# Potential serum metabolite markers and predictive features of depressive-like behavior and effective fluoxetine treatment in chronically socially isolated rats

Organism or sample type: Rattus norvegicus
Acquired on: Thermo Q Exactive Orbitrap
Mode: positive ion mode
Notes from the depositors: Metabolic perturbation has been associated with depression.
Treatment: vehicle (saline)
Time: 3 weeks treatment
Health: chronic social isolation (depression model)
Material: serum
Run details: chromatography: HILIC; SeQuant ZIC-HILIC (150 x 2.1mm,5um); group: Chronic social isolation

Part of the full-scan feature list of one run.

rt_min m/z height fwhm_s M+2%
12.48 216.9222 3.7e4 17 -
12.54 74.0963 1.3e6 17 -
12.54 309.1284 7.3e5 27 -
12.54 310.1124 2.3e5 27 -
12.54 331.1102 1.3e5 40 -
12.54 292.1018 7.3e4 30 -
12.54 291.1176 7.0e4 37 -
12.54 270.9768 6.1e4 13 -
12.54 342.3356 5.3e4 46 -
12.54 273.1074 5.2e4 23 -
12.54 353.0920 4.8e4 27 -
12.54 100.0391 4.0e4 254 -
12.54 393.2961 3.2e4 33 -
12.54 181.0079 2.6e4 13 -
12.54 62.0431 2.5e4 17 -
12.54 154.0859 2.3e4 90 -
12.60 88.0755 6.2e5 40 -
12.60 60.0558 5.0e5 30 -
12.60 402.1253 4.2e5 20 10
12.60 212.1000 2.4e5 10 -
12.60 860.4696 1.6e5 17 -
12.60 406.1324 8.9e4 17 -
12.60 138.0546 8.1e4 23 -
12.60 60.0808 6.6e4 129 -
12.60 75.0570 2.3e4 86 -
12.60 784.5797 2.3e4 27 -
12.65 227.0632 4.6e5 10 -
12.65 129.1020 4.3e5 20 -
12.65 188.0550 3.8e5 10 -
12.65 302.2064 2.1e5 30 -
12.65 156.0418 4.6e4 106 -
12.71 141.1131 4.8e5 16 -
12.71 142.0496 1.8e5 17 -
12.71 177.0866 1.2e5 20 -
12.71 113.1071 9.2e4 26 -
12.71 126.0547 8.4e4 271 -
12.71 522.3547 6.3e4 63 -
12.71 239.0966 5.7e4 86 -
12.71 236.0402 5.2e4 13 -
12.71 545.3413 4.6e4 90 -
12.71 521.3416 4.3e4 123 -
12.71 380.2548 3.9e4 100 -
12.71 212.0947 3.6e4 142 -
12.71 376.3196 3.2e4 93 -
12.71 238.1149 2.8e4 100 -
12.71 165.0463 2.5e4 90 -
12.76 70.0651 1.6e6 13 -
12.76 351.1975 1.5e6 13 -
12.76 123.0852 1.4e6 79 -
12.76 74.0963 1.4e6 26 -
12.76 214.0582 1.1e6 13 -
12.76 144.9819 1.1e6 50 -
12.76 373.1794 1.1e6 13 -
12.76 220.0663 1.0e6 20 -
12.76 114.0660 1.0e6 79 -
12.76 177.1000 8.7e5 13 -
12.76 115.0863 7.7e5 13 -
12.76 114.0547 6.9e5 13 -
12.76 200.1024 6.8e5 13 -
12.76 84.0805 6.7e5 13 -
12.76 130.0860 5.0e5 70 -
12.76 130.1588 5.0e5 112 -
12.76 141.0655 4.7e5 13 -
12.76 104.0704 4.1e5 30 -
12.76 133.0969 3.9e5 13 -
12.76 160.0732 3.8e5 16 -
12.76 82.0480 3.8e5 142 -
12.76 271.0479 2.8e5 13 -
12.76 395.1613 2.7e5 13 -
12.76 181.0581 2.3e5 13 -
12.76 153.0632 2.1e5 13 -
12.76 79.9897 1.4e5 70 -
12.76 130.0972 1.3e5 13 -
12.76 758.5673 1.2e5 63 -
12.76 138.0547 9.7e4 50 -
12.76 782.5668 9.1e4 86 -
12.76 131.0812 8.5e4 13 -
12.76 497.3418 8.2e4 129 -
12.76 274.0911 7.7e4 23 -
12.76 525.3725 7.6e4 20 -
12.76 651.2433 6.8e4 16 -
12.76 786.5974 6.0e4 109 -
12.76 298.0087 5.8e4 13 -
12.76 254.0935 5.7e4 56 -
12.76 99.0551 5.6e4 70 -
12.76 155.0809 5.0e4 123 -
12.76 242.1021 4.5e4 60 -
12.76 189.0461 4.2e4 873 -
12.76 139.0863 4.0e4 116 -
12.76 390.3352 3.9e4 33 -
12.76 221.0915 3.7e4 83 -
12.76 168.0765 3.6e4 63 -
12.76 204.1226 3.5e4 40 -
12.76 68.0495 3.2e4 86 -
12.76 147.9834 3.0e4 73 -
12.76 780.5478 2.9e4 26 -
12.76 760.5801 2.8e4 70 -
12.76 256.1748 2.7e4 86 -
12.76 72.0443 2.7e4 76 -
12.76 128.0618 2.7e4 93 -
